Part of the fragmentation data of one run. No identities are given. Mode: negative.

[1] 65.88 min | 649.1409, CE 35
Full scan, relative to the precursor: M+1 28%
252.2923 27
282.7033 19
282.7519 17
381.0303 32
384.3893 20
397.1351 94
397.1862 18
398.1396 100
415.1456 48
416.1504 51
425.0033 44
480.4570 17
483.5121 21
576.7088 16
581.8958 17
605.2585 49
640.7456 16
641.4563 17

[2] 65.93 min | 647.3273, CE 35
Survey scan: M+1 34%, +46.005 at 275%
187.1672 21
208.2045 27
298.1039 20
298.1568 22
315.7237 34
315.7377 24
315.7627 20
381.0456 100
397.1357 78
398.1382 61
401.7492 32
442.0515 20
502.2823 75
518.9639 24
535.9059 34
536.1072 20
588.8843 26
614.9671 25

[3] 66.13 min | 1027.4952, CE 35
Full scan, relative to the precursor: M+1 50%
315.7261 18
409.2748 19
471.7793 9
480.1958 9
480.4308 16
480.5881 7
552.3607 11
566.6960 7
581.4855 8
581.5667 14
649.7521 7
789.3058 20
850.0015 17
897.4799 12
898.4595 47
1008.4914 21
1009.4869 100
1009.9951 8

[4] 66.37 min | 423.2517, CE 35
255.2331 100
315.7069 3
409.2475 4

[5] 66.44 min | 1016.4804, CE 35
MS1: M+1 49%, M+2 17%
308.0728 100
334.7502 23
386.1246 23
409.2609 78
409.2993 26
413.1476 45
469.1377 26
469.2137 24
507.9344 28
552.6871 25
669.4689 25
676.3646 30
765.2575 23
765.9601 23
788.7443 31
789.2800 65
850.0061 81
940.5612 31

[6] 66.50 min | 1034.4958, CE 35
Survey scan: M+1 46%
315.7206 48
396.8054 24
401.6963 39
409.0431 25
409.0999 26
409.2657 100
451.0059 42
455.8539 37
473.1548 42
614.0032 26
650.4349 24
757.4528 24
757.8331 22
782.7142 31
799.3075 23
820.5939 23
913.3018 38
913.9984 22

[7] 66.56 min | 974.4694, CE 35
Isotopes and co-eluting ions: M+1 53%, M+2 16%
308.0727 87
334.8010 35
356.3969 39
409.2566 48
409.2889 76
459.9422 41
480.4287 88
502.2685 40
502.3069 54
505.2100 29
526.0700 28
613.8703 100
649.9868 100
789.3076 62
913.2532 33
920.8085 29
920.9376 35
952.9529 38

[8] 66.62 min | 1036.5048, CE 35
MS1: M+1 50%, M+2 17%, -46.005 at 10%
331.7888 28
405.4777 35
409.2686 38
442.0000 28
473.8457 33
502.2906 100
526.0844 32
581.5052 29
599.2123 50
613.9280 29
640.3064 41
683.7366 32
771.4511 51
789.2872 92
920.8344 97
989.9717 32
990.2682 28
991.5169 30

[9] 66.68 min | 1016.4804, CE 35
308.0724 99
311.7502 49
315.7183 94
381.1700 42
385.2894 40
409.1006 34
409.2651 100
409.5049 29
441.8977 31
447.4760 40
668.0495 36
668.4648 36
788.2191 32
836.9802 36
899.8799 31
1004.5495 67
1005.2513 36
1014.4836 46

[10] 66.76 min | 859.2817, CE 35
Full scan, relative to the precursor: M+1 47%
409.2687 2
690.6334 4
727.2406 100
849.9877 4

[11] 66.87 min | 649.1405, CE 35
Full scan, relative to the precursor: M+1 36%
183.8589 18
195.8139 15
223.1131 15
223.1367 17
225.1502 18
284.1297 18
315.3379 20
356.8032 18
368.0313 17
397.1356 99
398.1401 100
409.2523 76
415.1456 48
416.1502 33
480.2831 18
502.2673 45
559.2235 19
581.8167 16

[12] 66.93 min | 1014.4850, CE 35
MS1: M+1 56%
349.9558 29
350.0232 29
409.2463 64
416.8037 36
416.8527 36
498.0373 28
498.3197 31
525.8783 31
537.0518 34
552.4796 34
566.6194 31
613.2325 31
649.5829 29
690.6044 100
789.2672 96
920.2377 47
920.8109 80
980.0231 45

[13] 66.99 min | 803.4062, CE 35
238.2516 3
276.2563 7
315.7206 5
330.8486 5
380.2065 4
380.9445 3
428.3233 4
468.0935 4
502.2802 8
591.2670 23
595.2304 3
608.8276 3
609.2731 11
649.9222 3
713.8699 5
736.5514 4
785.3987 100
789.2899 7

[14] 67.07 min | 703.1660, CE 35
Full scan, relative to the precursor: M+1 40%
315.7149 2
409.2572 3
659.1783 100
690.6141 4

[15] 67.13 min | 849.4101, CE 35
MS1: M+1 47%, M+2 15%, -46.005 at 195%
262.8481 22
315.7120 32
349.8818 20
368.3257 31
388.3017 17
409.2507 61
427.4311 26
524.8433 21
525.2317 19
548.5148 22
552.6978 17
608.4404 18
613.5233 20
690.6047 100
708.7266 19
736.2446 17
771.1698 18
789.2704 54

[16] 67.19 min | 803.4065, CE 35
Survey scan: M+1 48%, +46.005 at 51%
230.2040 20
280.7181 15
346.0026 12
347.2784 12
380.9817 20
413.3532 13
476.1905 11
494.2470 12
502.0012 12
502.2529 22
534.4556 16
534.6801 12
564.5805 12
565.0038 12
678.2731 17
762.4064 13
762.5718 18
785.3997 100

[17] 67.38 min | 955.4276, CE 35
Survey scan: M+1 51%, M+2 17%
502.2794 4
690.6316 7
765.3448 2
774.4129 9
789.2953 3
807.3865 3
808.3777 28
834.4316 32
835.4383 6
866.3807 6
867.4069 16
868.3992 100
875.4537 4
893.4424 2
894.4137 20
895.4105 45
937.4163 3

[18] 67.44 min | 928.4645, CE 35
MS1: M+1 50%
327.1578 21
441.8195 13
452.6939 6
551.2891 8
551.4919 7
570.6082 7
570.8217 10
613.7404 8
690.6617 26
806.3087 9
807.2709 8
823.4294 32
841.4327 100
850.0310 16
903.5344 9
904.5323 7
910.4625 39
914.7725 7

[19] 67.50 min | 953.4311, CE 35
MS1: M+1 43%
286.2831 11
315.7186 25
415.2736 11
424.9888 21
470.2188 21
494.2773 13
584.7656 10
789.3033 18
789.6276 11
806.3850 27
834.4313 37
849.9946 42
860.5536 12
865.3828 17
866.4034 100
883.0750 13
893.4184 32
945.3003 11

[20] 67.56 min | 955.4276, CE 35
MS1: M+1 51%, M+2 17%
315.7270 55
394.6563 26
409.2615 23
502.2899 53
521.2081 17
526.1842 43
552.4019 15
624.8256 22
649.7463 16
678.7051 17
678.8831 15
690.6385 100
716.8600 23
729.7003 17
787.8807 17
850.0102 52
869.4007 68
888.5959 21

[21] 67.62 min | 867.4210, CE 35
315.7260 45
342.3808 19
397.8112 25
409.2718 48
422.9878 18
472.9658 18
502.2842 60
502.4131 24
517.3804 19
563.7723 17
563.8752 19
593.9348 24
620.2233 17
620.3624 18
690.6334 100
736.1901 17
782.2777 21
789.3079 51

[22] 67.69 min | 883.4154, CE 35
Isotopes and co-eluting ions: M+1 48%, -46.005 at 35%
266.0616 34
302.3744 29
315.7158 91
327.8536 31
360.8168 28
397.3864 26
409.2586 86
459.3131 35
480.3724 27
541.7879 25
672.0180 27
672.7287 32
690.6118 100
789.2900 57
817.4932 26
818.1978 26
818.5357 25
849.9913 71

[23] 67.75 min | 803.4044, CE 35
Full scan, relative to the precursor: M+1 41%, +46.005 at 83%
268.9849 4
293.8180 6
341.3763 4
353.9642 7
409.2694 14
436.7529 5
491.5170 5
491.9849 5
523.4576 4
525.9847 6
526.2552 4
583.2992 4
591.2660 21
653.4259 5
759.0818 6
764.9738 4
785.3973 100
789.2955 10

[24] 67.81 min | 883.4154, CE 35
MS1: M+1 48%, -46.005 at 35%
272.7144 18
306.9407 29
352.8433 18
396.9091 22
409.2230 18
409.2552 37
441.8995 17
446.0809 20
497.1931 26
497.2756 22
502.2654 49
649.9008 17
690.3502 17
690.6126 100
691.1065 17
760.8611 19
763.9733 21
849.9705 64

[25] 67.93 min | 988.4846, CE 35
308.0723 100
315.7180 18
409.2020 13
409.2641 31
476.7949 9
566.0537 8
581.5120 10
581.6485 9
649.7181 9
650.3881 8
657.3827 8
669.1589 8
690.6186 55
723.0259 8
807.3766 9
807.9763 9
859.8905 12
970.4901 29

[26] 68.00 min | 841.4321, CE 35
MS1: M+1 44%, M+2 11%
268.1180 17
286.1284 100
381.0526 13
396.6739 11
409.2402 15
409.2766 16
480.4144 19
502.2925 10
504.2076 76
522.2169 41
552.5129 20
565.1953 10
581.5453 28
609.2521 18
690.6187 29
736.6197 13
753.4083 10
754.4023 53

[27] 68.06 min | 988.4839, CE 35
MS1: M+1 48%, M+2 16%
263.1081 43
308.0721 56
322.7584 30
407.8726 22
409.2768 42
410.9015 26
410.9571 21
481.0653 20
502.2941 89
502.4541 23
524.1323 20
524.8660 23
526.2316 30
554.5278 39
690.6495 100
778.9229 24
850.0300 40
972.5165 23

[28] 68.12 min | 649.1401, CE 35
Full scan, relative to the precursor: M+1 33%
169.8036 5
214.9839 6
251.0777 5
286.3503 5
314.3257 6
409.2722 25
549.6878 6
550.0415 6
550.1210 7
577.0601 6
596.8022 5
597.2528 6
597.3302 6
605.1520 100
606.8255 5
612.9493 7
613.3890 5
613.6187 7

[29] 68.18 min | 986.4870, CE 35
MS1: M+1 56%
369.2724 33
382.0305 23
406.7735 24
409.2698 84
434.0489 22
459.8925 24
465.1913 30
502.2690 44
538.1264 29
613.9811 26
690.5521 29
690.6365 100
690.7493 30
737.6837 32
790.1951 23
911.3780 28
912.2547 27
920.8474 54

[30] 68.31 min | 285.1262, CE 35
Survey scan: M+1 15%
74.0146 15
118.1216 16
118.1298 15
150.1564 14
150.1769 18
151.9285 12
151.9559 12
154.0672 21
154.0847 13
193.0394 12
193.0576 14
195.9882 14
196.0423 19
221.8116 13
221.8855 12
267.0185 100
267.1785 40
268.9423 50

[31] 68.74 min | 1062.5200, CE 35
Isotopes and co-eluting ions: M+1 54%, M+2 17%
315.7249 57
376.2759 20
381.0384 38
394.6596 37
402.9350 23
409.2715 88
465.9237 21
552.5891 21
581.4449 20
690.6398 100
711.4591 21
736.3467 24
748.0568 23
905.9612 21
906.6849 21
920.8470 49
1000.4799 47
1044.5195 39

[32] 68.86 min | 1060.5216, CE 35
303.2546 55
334.8351 37
409.2605 93
436.2770 49
502.2371 42
502.2845 51
526.3231 36
552.5166 88
613.9013 82
649.4838 37
690.5715 74
690.6437 100
719.1827 42
746.9684 42
825.6299 47
849.9631 80
1046.8973 36
1047.3373 40

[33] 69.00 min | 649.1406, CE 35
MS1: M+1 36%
255.1089 11
255.1650 9
287.1229 7
315.7191 16
378.1691 7
409.2663 26
477.8868 11
502.2779 26
543.1891 7
543.3135 7
552.1482 8
552.4020 8
564.3711 12
564.6355 8
602.5060 8
602.7581 9
605.1519 100
613.6774 7

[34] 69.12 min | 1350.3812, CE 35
465.6556 22
563.0959 22
581.2845 21
601.6548 19
607.3383 28
617.7197 22
667.8466 19
690.6157 100
691.0009 20
719.1896 21
849.7084 22
849.9773 66
945.2015 32
949.5978 21
1004.5197 53
1166.6755 40
1283.0571 19
1283.7411 21

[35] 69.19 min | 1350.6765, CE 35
409.1320 17
409.2565 75
502.2637 63
604.4431 18
649.8529 26
663.1733 18
663.2177 16
665.9894 25
666.1200 15
690.6130 100
861.7431 17
862.2025 18
862.4058 24
920.8126 29
922.3337 18
922.5511 31
923.3829 25

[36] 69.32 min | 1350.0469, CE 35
409.2640 35
496.8772 21
502.2588 24
547.9207 19
548.0369 18
675.6877 18
690.6279 100
759.8755 22
849.9895 55
866.8217 17
977.4814 18
1004.5491 41
1133.3726 20
1214.1621 17
1214.9235 27
1226.2266 17
1226.5364 18
1270.1339 20

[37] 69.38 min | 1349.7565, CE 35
386.1372 16
437.0783 14
441.8847 18
502.2763 52
502.3599 14
513.6017 18
690.6243 100
690.7983 20
789.2868 47
875.4960 15
875.8594 26
895.1894 16
896.0751 26
899.9747 15
900.6693 17
992.0346 18

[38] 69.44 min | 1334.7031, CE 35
409.2629 100
439.3555 63
516.7687 44
526.1271 29
546.6741 34
581.7195 46
613.7357 51
649.6109 40
664.5690 46
824.1601 37
849.5591 66
849.9862 90
1041.9452 38
1042.9807 48
1066.2848 44
1142.8976 30
1143.4736 55
1329.4073 39

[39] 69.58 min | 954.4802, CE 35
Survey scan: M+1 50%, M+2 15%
310.1294 5
327.1550 23
409.2558 4
545.2351 9
563.2437 6
589.2295 4
690.6114 8
740.4337 5
823.4620 8
848.4556 8
849.4399 45
866.4570 16
867.4512 100
893.4569 6
910.4942 18
920.7968 4
935.4796 7
936.4723 44

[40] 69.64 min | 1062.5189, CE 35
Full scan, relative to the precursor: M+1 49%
315.6923 22
315.7147 55
409.2559 75
430.6928 27
443.9560 18
552.3796 23
690.3589 19
690.6105 100
747.3245 22
748.1167 20
842.0364 19
920.8033 45
1000.4945 45
1026.5172 44
1043.2690 20
1043.5023 28
1044.5287 66
1060.5846 23

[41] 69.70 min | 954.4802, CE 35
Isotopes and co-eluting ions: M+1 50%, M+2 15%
307.2537 19
405.1813 28
408.6614 19
409.2708 32
441.9805 22
567.8113 20
592.0149 24
613.6658 18
690.6296 85
789.2898 44
849.4206 24
849.9984 49
850.4420 49
867.4329 45
868.4540 100
874.5280 23
920.8265 28
937.4699 42

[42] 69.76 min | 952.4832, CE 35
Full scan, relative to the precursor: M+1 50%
251.1355 31
315.7112 48
409.2527 69
410.7246 17
424.9931 36
459.2051 17
528.2338 17
531.6370 32
581.4363 19
594.1610 22
613.7262 18
690.6053 100
690.8853 19
702.9874 33
736.4002 26
754.6824 25
755.2737 23
865.4395 46

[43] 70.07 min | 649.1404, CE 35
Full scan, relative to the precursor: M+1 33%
191.8742 23
191.8857 23
204.0917 16
210.7994 20
315.6825 23
315.7185 64
361.8036 16
394.6543 40
405.9780 16
409.2657 72
526.1037 16
526.1382 20
548.8431 32
560.0179 15
579.9444 16
581.3596 17
581.5161 19
605.1520 100

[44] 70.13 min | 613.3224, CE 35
169.9118 8
177.1798 6
252.1184 6
388.1870 7
409.2560 15
460.4348 9
480.4859 6
526.1850 11
526.2836 8
527.6417 12
596.3162 100
596.5703 8

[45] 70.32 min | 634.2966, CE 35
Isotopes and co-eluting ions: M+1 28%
163.0742 12
272.0893 100
286.0299 11
286.0952 12
315.7151 30
330.1589 11
330.2001 17
334.3781 22
361.1996 15
361.3330 13
361.4115 12
412.4246 11
525.8468 14
526.0281 12
526.2148 21
526.3161 13
606.0881 12
606.4218 15

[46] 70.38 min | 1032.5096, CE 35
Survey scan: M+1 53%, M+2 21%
308.0048 26
308.0727 100
315.7230 35
334.7994 25
442.0068 47
499.3554 28
499.8617 31
510.5821 29
513.4658 28
536.8947 24
537.0838 33
537.3205 24
593.1331 24
593.8114 50
650.1749 42
736.8718 40
850.0082 98
981.2942 32

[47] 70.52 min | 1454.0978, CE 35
395.1938 24
409.2478 56
409.2789 44
439.6963 26
439.7656 39
460.9689 28
461.1359 38
526.1676 100
526.4351 28
552.4866 58
613.9058 75
649.6619 28
649.7536 25
951.7939 47
952.1815 24
952.4250 32
985.8258 26
986.4620 25

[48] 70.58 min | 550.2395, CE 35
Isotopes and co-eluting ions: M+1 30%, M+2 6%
236.7614 14
254.0789 64
290.0618 69
308.0723 100
315.7154 19
320.0449 17
373.3499 12
409.2563 17
425.0082 20
426.2502 10
426.4949 12
434.3790 11
442.2814 11
485.7579 10
506.2523 25
510.1039 15
514.2596 22
525.8355 9

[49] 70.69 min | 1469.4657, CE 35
409.2613 100
552.3813 36
577.2141 39
613.4771 48
740.2004 34
740.7051 38
744.8586 36
745.4289 48
818.7180 77
828.0513 34
843.1354 34
843.4045 50
1057.4951 42
1059.9084 42
1090.9235 36
1334.2550 35
1335.9810 34
1352.2650 36

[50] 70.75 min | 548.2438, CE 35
143.8472 35
147.1226 67
151.0297 42
159.0655 41
198.2422 64
200.8266 43
215.1732 42
230.2195 70
275.9048 67
287.9385 36
287.9840 48
315.7266 100
404.7231 39
502.1279 39
502.2105 51
514.2639 38
520.9584 40
546.0505 61

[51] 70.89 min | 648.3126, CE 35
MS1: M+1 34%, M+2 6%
184.0814 4
254.0050 2
254.0786 19
258.2220 2
272.0890 100
273.0910 7
283.8026 3
315.7193 8
321.9459 2
330.3424 3
341.9170 3
366.2444 2
375.2169 13
409.2625 6
425.7838 3
430.5142 2
441.9565 2
493.8517 3

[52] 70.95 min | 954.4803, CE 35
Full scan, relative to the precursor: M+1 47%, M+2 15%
265.0549 9
290.8012 18
327.1555 24
502.3886 13
511.8490 8
511.8996 13
545.2403 20
545.9703 9
552.6494 9
564.6636 9
650.0162 16
683.1636 17
691.0287 9
789.3007 27
849.4384 49
867.4538 100
920.8508 21
936.4686 54

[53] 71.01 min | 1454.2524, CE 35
409.2621 37
613.5951 12
624.3989 10
650.0038 100
690.4388 13
789.2820 35
838.3470 11
849.9908 27
850.2382 12
959.6967 11
959.9929 10
960.6664 14
1060.7909 13

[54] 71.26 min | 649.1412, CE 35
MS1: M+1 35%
183.9570 35
272.0905 64
282.1494 34
292.3133 34
293.7678 31
315.7354 69
334.8763 50
334.9114 35
381.0240 34
390.8098 32
395.7260 29
395.7579 33
425.0149 44
480.4089 33
540.8499 37
581.2725 33
591.9333 29
605.1536 100

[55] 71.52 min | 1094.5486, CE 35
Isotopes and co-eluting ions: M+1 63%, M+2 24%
425.0000 24
515.1479 17
526.3326 17
613.9592 23
650.0041 99
736.8109 28
788.3317 19
846.1385 18
849.9805 41
850.3529 19
989.5093 69
1006.5325 21
1007.5112 100
1049.5486 18
1050.5640 29
1074.8901 19
1075.6125 18
1076.0719 17

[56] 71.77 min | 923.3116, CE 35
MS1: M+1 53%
409.2634 5
480.4635 4
549.1755 4
552.4805 3
552.5300 4
567.1876 13
650.0095 7
699.2467 4
725.2239 4
727.2407 100
729.2545 14
747.2686 60
781.2506 33
789.2974 4
850.0151 4
875.2963 46
887.2917 5
905.3043 76

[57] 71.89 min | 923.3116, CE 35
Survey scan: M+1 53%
251.1432 15
315.7179 17
366.6709 14
438.1991 13
455.4921 14
480.2896 10
613.9145 23
636.3071 15
649.9651 23
650.0371 15
727.2451 36
728.2416 100
748.2668 41
782.2529 40
850.0021 30
876.3019 33
906.3060 66
920.8221 22

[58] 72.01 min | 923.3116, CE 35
259.8448 24
286.2171 24
286.2773 24
327.9893 34
394.1337 25
394.4390 27
409.2676 69
419.7179 24
514.0392 30
548.0298 31
650.0143 100
714.3323 25
714.8032 30
714.8575 33
720.1933 26
797.6699 26
913.6550 40
920.8481 68

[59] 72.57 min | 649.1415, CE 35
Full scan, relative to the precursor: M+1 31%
171.9494 9
227.1344 10
227.1474 9
334.8579 39
357.8399 15
409.2712 32
409.3817 13
425.0157 29
441.9321 11
442.1600 14
448.2655 15
525.8940 11
581.2922 9
591.4584 19
592.2786 23
604.6916 9
605.1509 100

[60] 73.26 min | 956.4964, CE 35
260.8083 35
286.7439 24
315.7226 38
334.8542 51
368.9917 19
375.3470 23
480.4256 23
502.2773 66
544.7560 21
544.9221 23
552.5320 30
613.7002 19
650.0090 100
708.0947 33
788.6982 19
789.2974 48
790.5650 21
915.1275 19

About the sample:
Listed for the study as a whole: Petroselinum crispum, blank sample
Acquired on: LTQ-FT (Thermo Fisher Scientific)
This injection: tissue: shoot; cultivar: Paramount; treatment: greenhouse grown, 34S labeled; organism: Petroselinum crispum
Project: LC-MS analysis of parsley
